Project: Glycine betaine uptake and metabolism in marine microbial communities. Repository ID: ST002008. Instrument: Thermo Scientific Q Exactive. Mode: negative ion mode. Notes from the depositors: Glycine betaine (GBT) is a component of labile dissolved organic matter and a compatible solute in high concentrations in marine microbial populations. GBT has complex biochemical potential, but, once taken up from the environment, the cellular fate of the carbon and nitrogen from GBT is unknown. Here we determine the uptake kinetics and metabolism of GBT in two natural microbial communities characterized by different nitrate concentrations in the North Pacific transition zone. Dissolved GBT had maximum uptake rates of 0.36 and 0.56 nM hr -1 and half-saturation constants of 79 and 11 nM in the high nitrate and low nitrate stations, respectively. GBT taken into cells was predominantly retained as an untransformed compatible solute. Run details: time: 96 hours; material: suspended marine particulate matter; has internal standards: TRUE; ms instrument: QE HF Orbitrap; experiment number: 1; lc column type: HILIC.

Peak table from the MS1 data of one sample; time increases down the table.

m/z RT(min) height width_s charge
60.957 10.75 3.7e5 16 -
154.947 10.75 3.3e5 16 -
237.124 10.75 2.0e5 25 -
147.029 10.75 1.5e5 23 -
162.067 10.75 1.5e5 6 -
128.034 10.75 1.4e5 20 -
163.987 10.75 1.1e5 13 -
76.969 10.77 6.9e5 23 -
61.002 10.77 6.2e5 12 -
79.956 10.77 5.1e5 14 -
194.905 10.77 2.8e5 14 -
304.071 10.77 2.0e5 14 -
72.008 10.77 1.9e5 20 -
61.037 10.77 1.6e5 10 -
125.010 10.78 4.5e5 13 -
164.035 10.78 1.9e5 12 -
173.957 10.78 1.3e5 8 -
110.035 10.80 1.9e5 7 -
107.024 10.80 1.7e5 6 -
147.067 10.80 1.4e5 8 -
234.872 10.80 1.3e5 12 -
165.040 10.81 6.1e5 14 -
63.999 10.81 1.5e5 22 -
273.121 10.81 1.2e5 15 -
214.080 10.83 2.3e5 14 -
237.871 10.83 1.6e5 20 -
117.928 10.83 1.3e5 16 -
275.030 10.83 1.2e5 8 -
118.050 10.84 2.0e5 12 -
61.027 10.86 3.6e5 46 -
157.012 10.86 1.4e5 15 -
348.870 10.87 2.5e5 10 -
240.871 10.89 2.2e5 25 -
293.176 10.90 1.2e5 12 -
60.869 10.93 6.1e5 6 -
215.033 10.93 2.4e5 20 -
71.013 10.95 1.7e5 29 -
65.013 10.96 5.3e5 5 -
85.028 10.96 1.6e5 29 -
87.019 10.96 1.2e5 15 -
163.062 10.98 3.8e5 11 -
107.024 10.98 1.3e5 6 -
189.077 10.99 2.4e5 45 -
301.141 11.01 2.9e5 12 -
404.559 11.02 2.0e5 16 -
113.023 11.02 1.5e5 10 -
111.055 11.02 1.4e5 6 -
60.967 11.04 4.4e5 7 -
177.077 11.04 1.5e5 5 -
138.066 11.04 1.4e5 20 -
222.915 11.05 2.5e5 16 -
367.113 11.05 1.5e5 9 -
80.011 11.07 1.9e5 79 -
132.983 11.07 1.6e5 31 -
162.959 11.08 3.0e5 18 -
188.939 11.08 1.5e5 37 -
61.037 11.11 1.8e5 8 -
144.975 11.11 1.2e5 13 -
89.023 11.12 2.0e5 62 -
105.935 11.12 1.3e5 4 -
187.061 11.12 1.2e5 13 -
102.055 11.12 1.2e5 5 -
60.957 11.14 3.4e5 85 -
92.024 11.14 3.2e5 10 -
134.035 11.14 2.8e5 14 -
159.066 11.14 2.4e5 19 -
148.961 11.14 1.6e5 24 -
129.091 11.14 1.5e5 33 -
68.994 11.14 1.3e5 8 -
131.035 11.15 4.8e5 5 -
136.051 11.15 3.4e5 10 -
61.004 11.15 3.2e5 29 -
133.051 11.15 2.4e5 12 -
122.035 11.15 1.5e5 21 -
99.019 11.15 1.5e5 7 -
124.051 11.15 1.4e5 7 -
177.077 11.15 1.3e5 10 -
180.957 11.17 3.5e5 42 -
246.930 11.17 2.3e5 19 -
116.933 11.17 1.4e5 30 -
140.965 11.18 2.9e5 30 -
61.998 11.18 2.1e5 8 -
228.932 11.20 2.0e5 38 -
76.990 11.20 1.6e5 20 -
96.976 11.20 1.0e5 13 -
339.904 11.21 2.4e5 70 -
60.967 11.23 6.5e5 8 -
88.039 11.23 3.3e5 13 -
147.067 11.23 1.8e5 8 -
210.059 11.23 1.7e5 13 -
162.067 11.23 1.5e5 12 -
194.906 11.23 1.1e5 5 -
145.051 11.24 5.7e5 7 -
91.058 11.24 2.9e5 15 -
148.051 11.26 3.1e5 8 -
191.056 11.26 3.0e5 12 -
129.055 11.26 1.2e5 29 -
195.051 11.27 4.0e5 12 -
114.935 11.29 2.7e5 63 -
72.992 11.29 1.9e5 30 -
312.130 11.30 6.8e5 12 1
250.130 11.30 2.1e5 11 -
346.872 11.30 2.0e5 27 -
61.037 11.33 1.6e5 14 -
165.040 11.35 2.0e5 14 -
61.004 11.36 2.8e5 25 -
321.049 11.36 1.8e5 11 -
145.013 11.36 1.7e5 14 -
164.034 11.36 1.1e5 5 -
267.072 11.38 3.3e5 11 -
115.039 11.39 3.7e5 16 -
63.999 11.39 1.7e5 5 -
65.013 11.41 5.9e5 4 -
68.013 11.41 5.8e5 6 -
243.099 11.41 4.5e5 13 -
95.024 11.41 3.4e5 8 -
156.942 11.44 2.4e5 10 -
154.061 11.44 1.2e5 18 -
129.091 11.47 1.3e5 16 -
143.070 11.47 9.6e4 10 -
60.870 11.48 7.7e5 6 -
222.915 11.48 2.3e5 9 -
105.935 11.48 1.3e5 24 -
191.094 11.48 1.2e5 7 -
157.015 11.50 6.7e5 293 -
92.049 11.50 1.9e5 93 -
177.041 11.50 1.4e5 24 -
75.993 11.50 1.2e5 8 -
162.067 11.52 2.6e5 10 -
61.999 11.52 2.6e5 21 -
198.078 11.52 1.8e5 11 -
166.957 11.52 1.5e5 15 -
93.008 11.52 1.2e5 5 -
85.028 11.52 1.2e5 12 -
81.045 11.53 4.4e5 30 -
66.009 11.53 2.1e5 6 -
102.055 11.53 1.1e5 9 -
61.027 11.55 2.7e5 6 -
256.236 11.55 8.4e4 5 -
87.019 11.56 1.1e5 19 -
293.177 11.56 1.1e5 6 -
152.995 11.59 1.9e5 13 -
131.045 11.61 3.2e5 10 -
61.027 11.62 3.4e5 37 -
167.043 11.62 1.7e5 12 -
127.050 11.62 1.4e5 23 -
199.028 11.64 2.0e5 9 -
262.109 11.64 2.0e5 12 -
237.124 11.64 1.7e5 32 -
166.022 11.64 1.1e5 8 -
324.110 11.65 6.9e5 11 -
197.022 11.65 4.3e5 10 -
189.077 11.65 3.4e5 13 -
125.035 11.65 1.9e5 15 -
96.008 11.65 1.8e5 17 -
93.008 11.65 1.8e5 17 -
190.073 11.65 1.6e5 26 -
111.019 11.65 1.0e5 11 -
256.096 11.67 4.8e5 13 -
215.074 11.67 2.2e5 36 -
116.933 11.67 1.1e5 9 -
92.024 11.68 5.0e5 25 -
110.035 11.68 2.4e5 35 -
173.082 11.68 2.3e5 12 -
181.014 11.68 1.8e5 12 -
78.958 11.68 1.8e5 9 -
72.008 11.68 1.3e5 12 -
76.990 11.68 1.3e5 8 -
164.035 11.68 1.3e5 25 -
82.029 11.70 4.2e5 27 -
111.055 11.70 2.9e5 11 -
192.988 11.70 2.5e5 13 -
353.097 11.70 2.0e5 10 -
134.071 11.70 1.4e5 9 -
121.051 11.71 5.2e5 13 -
105.045 11.71 5.0e5 11 -
120.056 11.71 4.5e5 14 -
130.040 11.71 4.5e5 8 -
123.055 11.71 3.6e5 30 -
146.071 11.71 2.4e5 16 -
137.035 11.71 2.0e5 14 -
131.035 11.73 5.2e5 11 -
287.125 11.73 4.8e5 9 -
171.067 11.73 4.4e5 11 -
147.067 11.73 2.5e5 34 -
166.028 11.73 1.9e5 10 -
172.062 11.73 1.8e5 13 -
210.078 11.73 1.7e5 11 -
183.067 11.73 1.2e5 6 -
128.034 11.74 1.5e5 27 -
163.062 11.76 6.4e5 15 -
187.062 11.76 1.9e5 26 -
96.056 11.76 1.7e5 7 -
61.008 11.76 1.7e5 6 -
191.093 11.76 1.2e5 10 -
61.002 11.79 5.0e5 12 -
125.899 11.79 1.6e5 25 -
132.983 11.79 1.5e5 16 -
188.056 11.80 1.4e5 9 -
87.019 11.80 1.2e5 14 -
